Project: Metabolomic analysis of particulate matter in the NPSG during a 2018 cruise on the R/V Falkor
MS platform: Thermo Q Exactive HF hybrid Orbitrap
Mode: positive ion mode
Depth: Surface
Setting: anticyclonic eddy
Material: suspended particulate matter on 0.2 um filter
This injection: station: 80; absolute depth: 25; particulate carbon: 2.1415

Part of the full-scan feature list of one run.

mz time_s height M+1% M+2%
593.330 1213 1.2e5 - -
537.875 1213 1.1e5 - -
360.897 1213 1.0e5 - -
783.777 1214 1.2e5 - -
60.056 1214 1.2e5 - -
832.814 1215 1.2e5 - -
646.311 1215 1.1e5 - -
111.040 1216 1.8e5 - -
110.072 1216 1.4e5 - -
582.837 1216 1.2e5 - -
310.926 1216 1.1e5 - -
506.835 1216 9.3e4 - -
158.027 1217 1.3e5 - -
863.817 1218 1.2e5 - -
142.052 1218 1.0e5 - -
215.093 1218 2.1e5 - -
455.846 1218 2.0e5 - -
506.875 1218 1.5e5 - -
527.823 1218 1.3e5 - -
832.314 1218 1.2e5 - -
83.038 1219 1.3e5 - -
142.967 1219 1.3e5 - -
692.750 1219 1.2e5 - -
895.785 1220 2.0e5 - -
505.840 1220 1.5e5 - -
413.874 1220 1.2e5 - -
660.780 1220 1.1e5 - -
443.904 1220 1.1e5 - -
421.871 1220 9.7e4 - -
350.899 1220 9.7e4 - -
664.850 1221 2.0e5 - -
129.062 1221 1.9e5 - -
604.318 1221 1.5e5 - -
664.789 1221 1.3e5 - -
758.725 1221 1.2e5 - -
622.797 1221 1.1e5 - -
291.887 1221 1.0e5 - -
145.931 1221 1.0e5 - -
700.798 1221 1.0e5 - -
822.746 1221 9.9e4 - -
